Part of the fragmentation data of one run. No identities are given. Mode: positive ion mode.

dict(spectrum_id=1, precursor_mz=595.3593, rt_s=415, mz=[593.3281, 414.9940, 337.1663, 323.1445, 295.1137, 293.1445, 282.2791, 265.1063, 253.1028, 251.1231, 237.1088, 223.0964, 221.1677, 195.1026, 193.0853, 191.1111, 182.0873, 181.0845, 137.0558, 123.0411, 121.0640, 81.0701], intensity=[376, 336, 424, 539, 632, 765, 605, 765, 668, 610, 999, 495, 336, 380, 415, 424, 340, 906, 517, 641, 517, 389])

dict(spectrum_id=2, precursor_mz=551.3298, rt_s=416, mz=[549.3184, 549.2807, 548.3871, 523.2765, 510.2540, 480.2364, 479.2574, 467.3327, 464.2799, 434.3298, 399.2597, 341.1506, 323.1458, 295.1588, 291.1506, 291.1239, 253.1076, 237.1160, 235.1305, 223.0932, 211.0925, 209.0766, 197.0764, 193.0822, 184.0750, 181.0841, 153.0536, 139.0368, 137.0587, 123.0817, 123.0422, 91.0787, 91.0560], intensity=[482, 501, 478, 478, 381, 334, 366, 295, 327, 315, 338, 311, 439, 521, 315, 366, 439, 587, 482, 548, 350, 603, 463, 389, 303, 622, 358, 307, 999, 404, 883, 323, 362])

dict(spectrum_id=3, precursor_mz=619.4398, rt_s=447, mz=[619.4389, 558.0175, 541.0085, 540.0068, 478.9852, 477.9902, 475.9966, 457.9885, 455.9869, 416.9621, 415.9723, 413.9749, 411.9770, 395.9678, 393.9712, 391.9775, 373.9664, 353.9599, 352.9477, 351.9590, 331.9544, 329.9626, 311.9440, 291.9377, 290.9314, 289.9450, 287.9511, 274.9338, 269.9990, 269.9352, 267.9400, 247.9306, 204.9746, 137.0559, 125.9921, 123.0419], intensity=[999, 291, 89, 762, 29, 350, 205, 53, 137, 32, 140, 126, 37, 38, 163, 26, 28, 24, 29, 78, 58, 40, 24, 27, 42, 68, 32, 26, 26, 49, 28, 30, 30, 28, 38, 32])

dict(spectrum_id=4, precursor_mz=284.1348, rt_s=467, mz=[252.1258, 245.1190, 240.1260, 239.1346, 238.1204, 237.1045, 232.1287, 231.1196, 230.0943, 226.1287, 225.1156, 224.1116, 223.0883, 218.1316, 217.1042, 216.0957, 215.1048, 212.1325, 211.1237, 210.1147, 209.1049, 209.0909, 208.0985, 204.1135, 203.1089, 202.0995, 198.1142, 197.1078, 196.0995, 195.0928, 190.1001, 189.0924, 182.0864], intensity=[653, 373, 633, 365, 361, 380, 164, 411, 939, 200, 176, 299, 325, 999, 815, 708, 224, 373, 194, 509, 391, 304, 301, 497, 726, 364, 310, 389, 623, 442, 587, 218, 171])

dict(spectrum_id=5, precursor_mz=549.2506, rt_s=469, mz=[549.2501, 547.4042, 547.3242, 546.4091, 545.4014, 524.2795, 523.2744, 522.2485, 521.2524, 494.2702, 493.2577, 491.2460, 490.2331, 479.2418, 478.2395, 477.2658, 477.2321, 462.2427, 461.1979, 454.2349, 435.2218, 319.1124, 267.1189, 251.1286, 237.1089, 223.0925, 211.0955, 209.0803, 207.1381, 193.0822, 181.0841, 179.1082, 137.0576, 123.0819, 123.0419, 109.1047], intensity=[999, 62, 18, 289, 20, 23, 116, 54, 101, 18, 19, 27, 23, 27, 110, 23, 19, 17, 19, 16, 19, 19, 27, 16, 21, 20, 29, 23, 19, 19, 22, 19, 40, 17, 55, 21])

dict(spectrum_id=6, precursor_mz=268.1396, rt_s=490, mz=[239.1258, 238.1285, 236.1364, 225.1378, 224.1143, 223.1055, 222.1132, 221.1113, 219.1392, 218.1315, 217.1258, 217.0994, 216.0988, 211.1243, 210.1145, 209.1062, 208.0851, 207.0893, 204.1149, 203.1063, 202.0999, 201.0985, 197.1085, 196.0986, 195.0910, 194.0859, 190.0995, 189.0912, 188.0845, 187.0748, 182.0884, 180.0754, 174.0739, 105.0699], intensity=[54, 999, 45, 55, 299, 218, 65, 48, 79, 82, 208, 76, 511, 194, 301, 491, 77, 63, 119, 241, 773, 46, 241, 154, 393, 154, 96, 102, 56, 62, 66, 51, 49, 48])

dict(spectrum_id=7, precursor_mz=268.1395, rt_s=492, mz=[239.1348, 238.1283, 236.1299, 233.1361, 231.1337, 230.1129, 225.1358, 224.1141, 223.1044, 221.1076, 219.1397, 218.1318, 217.1236, 217.1035, 216.0978, 211.1216, 210.1140, 209.1083, 208.1001, 208.0812, 207.0940, 205.1228, 204.1173, 203.1078, 202.0998, 201.0928, 197.1079, 196.0990, 195.0919, 194.0834, 190.0985, 189.0950, 188.0858, 187.0758, 181.0800, 170.0888], intensity=[80, 999, 51, 51, 60, 66, 79, 252, 216, 58, 57, 105, 182, 125, 336, 96, 312, 397, 64, 50, 53, 53, 91, 156, 635, 138, 168, 184, 329, 129, 84, 90, 112, 60, 81, 75])

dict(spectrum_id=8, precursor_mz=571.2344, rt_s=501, mz=[571.2329, 569.5229, 569.4028, 569.3035, 329.1602, 325.1599, 311.1439, 297.1324, 295.1513, 269.1398, 267.1177, 256.1244, 255.1216, 253.1049, 251.1240, 251.0902, 239.1257, 237.1116, 235.1324, 223.0963, 211.0957, 209.0786, 197.0770, 195.0991, 193.0843, 183.0642, 181.0839, 179.1072, 179.0701, 177.0884, 167.0701, 165.0542, 163.0720, 137.0576, 123.0431, 97.0652], intensity=[999, 61, 86, 139, 97, 56, 63, 61, 113, 59, 62, 51, 87, 92, 146, 66, 56, 165, 56, 115, 90, 132, 163, 97, 119, 151, 153, 76, 72, 69, 50, 97, 120, 200, 190, 63])

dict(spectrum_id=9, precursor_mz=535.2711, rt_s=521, mz=[535.2708, 533.3850, 533.2991, 520.2507, 507.2750, 477.2665, 476.2552, 464.2934, 463.2810, 463.2423, 462.2442, 461.2366, 447.2188, 309.1685, 295.1548, 282.2837, 271.1105, 265.1088, 255.1213, 251.1245, 237.1105, 235.1309, 233.1223, 223.0934, 211.0967, 197.0788, 195.0993, 193.0836, 183.0661, 181.0848, 179.1099, 177.0897, 163.0728, 149.1309, 137.0594, 123.0436], intensity=[999, 15, 12, 9, 20, 18, 34, 8, 28, 9, 10, 7, 12, 8, 9, 13, 8, 7, 19, 13, 10, 12, 10, 7, 8, 19, 10, 8, 8, 11, 8, 12, 7, 7, 29, 36])

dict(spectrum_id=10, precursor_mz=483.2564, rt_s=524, mz=[483.2601, 481.3664, 481.2802, 481.2418, 353.1946, 351.1782, 349.1697, 325.1596, 311.1470, 297.1326, 295.1521, 293.1323, 281.1340, 281.1013, 279.1204, 255.1231, 253.1062, 251.1269, 239.0879, 237.1099, 235.1297, 223.0973, 221.1190, 209.0809, 207.1021, 197.0799, 195.1002, 193.0867, 183.0629, 181.0841, 179.0693, 177.0929, 147.1163, 137.0590, 123.0815, 123.0419], intensity=[83, 999, 108, 98, 107, 69, 58, 81, 68, 72, 127, 59, 92, 71, 91, 74, 65, 83, 77, 231, 114, 79, 66, 172, 73, 104, 200, 116, 72, 261, 102, 93, 59, 84, 64, 266])

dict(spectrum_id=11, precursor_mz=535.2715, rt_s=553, mz=[535.2709, 533.4158, 533.3351, 533.2736, 532.4393, 507.2705, 477.2494, 476.2622, 463.2844, 403.1987, 307.1477, 295.1543, 293.1390, 282.2819, 277.1402, 263.1236, 255.1229, 253.1391, 237.1103, 235.0967, 223.0951, 211.0977, 209.0777, 197.0803, 195.0997, 193.0858, 183.0633, 181.0829, 179.0702, 163.0731, 138.0654, 137.0592, 123.0791, 123.0419, 121.0624, 109.0986], intensity=[999, 36, 36, 41, 19, 23, 20, 60, 45, 32, 23, 29, 23, 25, 25, 23, 90, 22, 68, 20, 23, 26, 33, 54, 46, 47, 30, 45, 31, 26, 22, 45, 21, 91, 20, 20])

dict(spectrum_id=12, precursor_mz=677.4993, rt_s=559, mz=[677.4960, 675.5142, 674.5071, 538.5106, 537.4929, 536.5013, 535.4752, 495.4989, 494.4915, 385.1832, 369.1930, 341.1567, 338.3432, 329.1554, 323.1509, 308.2960, 299.2577, 295.1511, 267.1258, 255.1194, 253.1076, 237.1136, 211.0964, 209.0819, 197.0774, 195.1018, 193.0856, 185.0759, 184.0743, 181.0846, 179.0678, 137.0605, 123.1172, 123.0819, 123.0419, 95.0847], intensity=[999, 53, 25, 70, 85, 108, 32, 26, 61, 24, 21, 22, 42, 29, 38, 21, 32, 31, 25, 38, 25, 25, 31, 34, 35, 23, 32, 54, 598, 61, 21, 41, 22, 28, 57, 22])

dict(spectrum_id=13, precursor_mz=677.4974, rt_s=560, mz=[677.4963, 675.5151, 675.4480, 674.5178, 674.4672, 539.5248, 538.5175, 537.4940, 536.5080, 535.4811, 494.4966, 399.1923, 385.1829, 369.1854, 357.1554, 341.1542, 338.3405, 329.1622, 323.1522, 279.1201, 271.1218, 255.1224, 251.1238, 237.1110, 211.0965, 209.0796, 197.0803, 195.1011, 193.0842, 184.0739, 183.0643, 181.0833, 179.0688, 137.0591, 123.0438, 109.1025], intensity=[999, 42, 32, 20, 23, 37, 83, 104, 71, 22, 52, 18, 22, 22, 20, 22, 38, 54, 22, 21, 26, 31, 29, 23, 31, 22, 65, 36, 23, 594, 24, 19, 19, 22, 60, 33])

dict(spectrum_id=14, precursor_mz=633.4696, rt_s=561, mz=[633.4690, 631.4661, 631.3330, 630.5144, 494.4943, 493.4264, 353.1519, 351.1759, 348.2598, 343.1760, 330.1635, 329.1602, 327.1427, 311.1829, 311.1443, 295.1506, 283.1152, 277.1408, 271.1176, 255.1180, 253.1422, 253.1048, 251.1263, 237.1090, 223.0939, 211.0911, 209.0823, 197.0779, 195.0984, 193.0828, 191.1041, 183.0645, 181.0846, 137.0593, 123.1178, 123.0431], intensity=[999, 64, 48, 34, 46, 19, 17, 20, 21, 22, 17, 116, 23, 26, 39, 25, 17, 21, 26, 49, 21, 20, 22, 20, 25, 17, 33, 55, 32, 20, 17, 37, 37, 32, 21, 95])

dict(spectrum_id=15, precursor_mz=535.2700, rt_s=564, mz=[535.2710, 533.4271, 533.3798, 533.3427, 533.2681, 507.2692, 477.2827, 476.2566, 475.3335, 463.2852, 351.1734, 329.1589, 325.1624, 307.1444, 293.1364, 282.2829, 277.1431, 255.1232, 251.1243, 237.1441, 237.1107, 235.1311, 235.0977, 211.0954, 209.0735, 207.0982, 197.0813, 195.1013, 193.0851, 183.0632, 181.0858, 179.1049, 177.0910, 137.0582, 123.0809, 123.0435], intensity=[999, 63, 52, 41, 45, 38, 30, 63, 26, 49, 32, 36, 24, 30, 29, 28, 30, 74, 40, 25, 78, 25, 30, 32, 24, 36, 46, 99, 40, 24, 72, 55, 26, 70, 42, 130])

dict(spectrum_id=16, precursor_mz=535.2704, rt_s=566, mz=[535.2703, 533.4462, 533.3898, 533.3481, 533.2713, 477.2498, 476.2556, 463.2873, 309.1288, 295.1523, 293.1391, 282.2824, 281.1368, 279.1198, 271.1193, 269.1370, 267.1217, 255.1251, 253.1070, 251.1292, 237.1089, 223.0946, 211.0936, 209.0800, 197.0784, 195.1040, 193.0849, 183.0635, 181.0833, 179.1075, 179.0656, 165.0893, 137.0577, 123.0803, 123.0426, 99.0432], intensity=[999, 44, 48, 41, 50, 30, 34, 43, 37, 28, 33, 35, 27, 27, 33, 46, 36, 80, 28, 34, 59, 46, 40, 33, 120, 37, 33, 43, 67, 27, 31, 29, 58, 30, 119, 34])

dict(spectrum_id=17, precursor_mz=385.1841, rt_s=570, mz=[383.2029, 353.1566, 325.1622, 311.1477, 295.1550, 255.1221, 253.1445, 251.1312, 237.1094, 225.0751, 223.0948, 213.1136, 211.0935, 205.0890, 197.1221, 197.0789, 196.1024, 195.1000, 193.0840, 183.0629, 181.0839, 179.1042, 179.0687, 165.0533, 164.0822, 163.0744, 139.0740, 138.0687, 137.0960, 137.0585, 135.0765, 123.0829, 123.0425, 122.0660, 121.0631, 111.0459], intensity=[119, 62, 64, 117, 189, 999, 66, 63, 267, 63, 77, 67, 85, 70, 69, 272, 72, 156, 105, 499, 388, 136, 256, 199, 62, 77, 89, 89, 97, 261, 81, 162, 469, 76, 398, 73])

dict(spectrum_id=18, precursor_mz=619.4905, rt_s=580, mz=[619.4905, 617.4973, 617.3511, 559.0173, 558.0170, 541.0074, 540.0057, 477.9908, 475.9949, 457.9848, 455.9873, 415.9720, 413.9778, 395.9667, 393.9701, 391.9801, 351.9617, 331.9549, 329.9600, 329.1569, 321.2409, 313.1632, 309.9522, 291.9387, 290.9284, 289.9438, 255.1195, 209.0781, 197.0776, 195.0999, 193.0840, 183.0640, 181.0849, 137.0574, 125.9912, 123.0418], intensity=[999, 49, 22, 23, 157, 38, 537, 223, 108, 36, 110, 89, 79, 29, 116, 23, 42, 55, 28, 36, 84, 30, 32, 27, 30, 33, 24, 31, 38, 28, 38, 23, 26, 36, 41, 41])

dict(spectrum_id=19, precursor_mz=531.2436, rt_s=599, mz=[529.4599, 529.2645, 511.5014, 510.4928, 403.1943, 329.1558, 327.1812, 295.1526, 271.1165, 269.1358, 267.1230, 256.2657, 255.1206, 253.1433, 253.1060, 251.1257, 239.0935, 238.2536, 237.1091, 221.1150, 211.0938, 209.0790, 197.0794, 195.0994, 193.0861, 192.1082, 191.1043, 183.0651, 181.0837, 179.0693, 177.0885, 151.0717, 139.0752, 137.0586, 123.0416, 121.0623], intensity=[794, 194, 141, 177, 188, 131, 131, 234, 159, 194, 255, 168, 469, 200, 280, 196, 234, 186, 296, 190, 367, 400, 429, 310, 298, 130, 498, 203, 382, 196, 166, 165, 184, 433, 999, 139])

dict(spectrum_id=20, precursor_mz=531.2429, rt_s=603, mz=[529.4603, 529.2636, 399.1972, 329.1577, 325.1642, 311.1472, 309.1347, 295.1528, 283.1143, 269.1372, 267.1203, 255.1213, 253.1428, 253.1046, 251.1252, 239.1243, 239.0898, 237.1115, 235.1284, 223.0939, 221.1170, 211.0927, 209.0790, 197.0785, 195.1017, 193.0845, 191.0697, 183.0636, 181.0826, 179.0698, 165.0535, 139.0740, 138.0647, 137.0566, 123.0425, 121.0650], intensity=[597, 251, 171, 158, 183, 173, 179, 241, 195, 221, 349, 590, 192, 296, 315, 174, 155, 338, 218, 211, 314, 293, 465, 815, 325, 380, 180, 338, 424, 178, 265, 267, 211, 660, 999, 183])

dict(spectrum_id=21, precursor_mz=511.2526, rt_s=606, mz=[509.2643, 509.2279, 494.4917, 325.1635, 307.1561, 295.1533, 291.1552, 281.1379, 270.2762, 269.1393, 268.2654, 267.1195, 265.1404, 265.1071, 255.1202, 253.1413, 252.2689, 251.1288, 249.1114, 242.2502, 237.1107, 235.1317, 223.0964, 221.1135, 209.0789, 197.0797, 195.1002, 193.0829, 183.0640, 181.0845, 179.1060, 179.0680, 177.0886, 163.0724, 137.0579, 123.0426], intensity=[286, 249, 466, 200, 147, 222, 163, 182, 194, 151, 286, 396, 241, 246, 155, 159, 218, 230, 170, 143, 476, 161, 357, 158, 401, 263, 273, 238, 234, 520, 196, 183, 149, 233, 453, 999])

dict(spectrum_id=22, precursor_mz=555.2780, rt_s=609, mz=[555.2770, 553.2674, 538.5203, 536.5021, 520.5141, 425.2173, 311.1452, 309.1661, 297.1328, 295.1530, 284.2956, 283.1199, 270.2809, 267.1233, 266.2835, 263.1302, 255.1195, 253.1415, 252.2680, 251.1268, 237.1124, 235.1328, 235.0948, 223.0933, 211.0941, 209.0784, 197.0796, 195.0992, 193.0847, 181.0839, 179.1078, 179.0688, 177.0866, 137.0584, 123.0430, 95.0863], intensity=[360, 244, 799, 312, 315, 176, 314, 177, 177, 306, 321, 160, 164, 277, 319, 161, 309, 261, 174, 252, 630, 262, 170, 286, 174, 537, 366, 363, 276, 661, 173, 254, 239, 438, 999, 186])

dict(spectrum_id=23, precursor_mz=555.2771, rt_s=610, mz=[553.2964, 553.2610, 538.5175, 536.5021, 353.1949, 351.1795, 311.1476, 309.1660, 309.1306, 307.1520, 295.1518, 293.1715, 284.2951, 279.1203, 267.1212, 266.2854, 265.1093, 255.1208, 253.1047, 251.1257, 239.1255, 237.1097, 235.1276, 223.0973, 221.1154, 211.0943, 209.0791, 197.0782, 195.0999, 193.0840, 181.0839, 179.0688, 177.0894, 137.0586, 123.0420, 121.0630], intensity=[285, 306, 443, 316, 225, 217, 469, 231, 243, 230, 444, 207, 350, 377, 376, 233, 210, 447, 300, 322, 238, 824, 441, 305, 229, 196, 493, 333, 380, 472, 681, 258, 397, 498, 999, 346])

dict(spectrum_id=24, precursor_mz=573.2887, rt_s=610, mz=[571.5112, 571.4670, 571.2790, 383.2033, 369.1807, 329.1589, 325.1643, 313.1623, 311.1472, 297.1303, 295.1507, 293.1385, 283.1143, 269.1402, 267.1209, 255.1219, 253.1401, 253.1059, 251.1277, 239.1257, 239.0887, 237.1091, 235.1301, 223.0939, 211.0955, 209.0795, 197.0785, 195.1001, 193.0831, 183.0640, 181.0849, 179.1050, 179.0661, 137.0590, 123.0421, 121.0649], intensity=[196, 261, 321, 163, 157, 500, 193, 217, 477, 157, 346, 167, 220, 247, 306, 423, 290, 295, 230, 190, 231, 581, 174, 159, 204, 414, 522, 449, 166, 262, 795, 209, 252, 522, 999, 308])

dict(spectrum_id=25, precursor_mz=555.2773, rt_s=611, mz=[555.2700, 553.2968, 538.5201, 536.5052, 367.1735, 365.1895, 311.1476, 309.1707, 307.1541, 295.1516, 293.1761, 293.1387, 284.2986, 283.1150, 279.1218, 277.1430, 266.2833, 255.1203, 253.1424, 251.1254, 239.1239, 237.1111, 235.1310, 223.0940, 221.1147, 209.0800, 197.0801, 195.1014, 193.0849, 183.0636, 181.0833, 179.1058, 179.0689, 163.0742, 137.0570, 123.0419], intensity=[270, 322, 619, 451, 243, 200, 211, 205, 260, 563, 194, 300, 318, 251, 216, 206, 227, 255, 249, 360, 203, 621, 289, 366, 208, 360, 340, 607, 533, 251, 567, 275, 328, 289, 463, 999])

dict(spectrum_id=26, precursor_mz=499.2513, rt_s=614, mz=[497.2762, 497.2320, 369.1878, 325.1634, 311.1442, 309.1693, 309.1309, 307.1502, 295.1519, 293.1712, 293.1337, 277.1435, 267.1184, 255.1221, 253.1426, 253.1098, 251.1257, 237.1472, 237.1089, 235.1307, 223.0939, 221.1122, 211.0944, 209.0808, 197.0799, 195.0999, 193.0836, 183.0618, 181.0840, 179.1029, 179.0687, 177.0888, 165.0540, 137.0573, 123.0422, 121.0629], intensity=[233, 173, 164, 150, 167, 247, 135, 214, 379, 118, 120, 163, 177, 319, 227, 137, 359, 144, 669, 247, 421, 136, 140, 233, 385, 513, 234, 268, 655, 229, 265, 327, 170, 371, 999, 215])

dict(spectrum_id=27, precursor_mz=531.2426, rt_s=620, mz=[529.4493, 529.4249, 529.3823, 529.3099, 529.2708, 343.1750, 329.1585, 325.1641, 295.1522, 271.1163, 269.1346, 267.1225, 255.1232, 253.1029, 251.1250, 251.0899, 239.0886, 237.1096, 235.1308, 223.0959, 221.1157, 211.0940, 209.0794, 197.0792, 195.0995, 194.0889, 193.0859, 183.0643, 181.0842, 179.1063, 179.0672, 165.0524, 139.0752, 137.0579, 123.0423, 121.0623], intensity=[272, 274, 140, 142, 136, 167, 171, 155, 222, 244, 167, 303, 420, 166, 221, 179, 180, 286, 180, 141, 183, 332, 372, 591, 311, 139, 262, 132, 541, 162, 322, 245, 131, 510, 999, 153])

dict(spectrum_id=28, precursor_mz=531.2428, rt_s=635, mz=[529.4109, 529.2655, 403.1967, 341.1594, 339.1767, 329.1567, 327.1798, 325.1634, 323.1447, 283.1172, 281.1349, 271.1150, 269.1358, 267.1236, 255.1214, 253.1409, 253.1016, 251.1274, 237.1116, 235.1317, 223.0954, 221.1172, 211.0953, 209.0791, 197.0793, 195.0998, 193.0850, 183.0646, 181.0834, 179.0691, 177.0903, 165.0536, 138.0627, 137.0578, 123.0423, 121.0634], intensity=[242, 208, 122, 118, 147, 144, 140, 225, 167, 144, 146, 193, 170, 177, 531, 130, 144, 185, 333, 115, 173, 256, 302, 334, 469, 363, 212, 279, 501, 284, 119, 197, 153, 453, 999, 158])

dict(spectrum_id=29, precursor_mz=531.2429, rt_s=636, mz=[529.4579, 529.4116, 529.2751, 403.2005, 343.1732, 339.1805, 325.1604, 323.1464, 311.1497, 309.1646, 297.1344, 293.1723, 281.1378, 279.1579, 271.1162, 269.1353, 267.1189, 255.1200, 253.1422, 253.1049, 251.1287, 237.1095, 223.0944, 211.0966, 209.0790, 207.1030, 197.0794, 195.0990, 193.0820, 183.0603, 181.0842, 179.0688, 177.0879, 137.0581, 123.0426, 121.0632], intensity=[208, 249, 268, 161, 166, 237, 237, 171, 157, 156, 157, 156, 158, 157, 253, 251, 372, 933, 168, 292, 377, 390, 239, 399, 358, 156, 794, 310, 460, 212, 735, 280, 155, 631, 999, 240])

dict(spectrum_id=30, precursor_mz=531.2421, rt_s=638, mz=[529.4617, 529.4134, 529.3636, 529.2822, 383.2037, 341.1546, 325.1604, 321.1778, 295.1519, 279.1273, 271.1154, 269.1365, 267.1228, 263.1247, 256.1243, 255.1211, 253.1036, 251.1263, 251.0933, 239.1251, 237.1114, 223.0982, 211.0969, 209.0773, 207.0998, 197.0785, 195.0987, 193.0860, 183.0646, 181.0844, 179.1043, 179.0703, 165.0561, 137.0572, 123.0420, 121.0635], intensity=[273, 212, 190, 188, 141, 161, 206, 136, 224, 164, 271, 287, 417, 141, 156, 675, 215, 254, 159, 166, 291, 146, 397, 347, 171, 946, 412, 341, 290, 574, 243, 351, 230, 598, 999, 194])

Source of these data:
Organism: Ceratotherium simum simum
Acquired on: maXis
Preparation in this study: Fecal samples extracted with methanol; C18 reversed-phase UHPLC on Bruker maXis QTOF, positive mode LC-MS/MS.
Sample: extract: methanol; material: feces; method: C18 UHPLC, Bruker maXis QTOF, positive mode
Dataset: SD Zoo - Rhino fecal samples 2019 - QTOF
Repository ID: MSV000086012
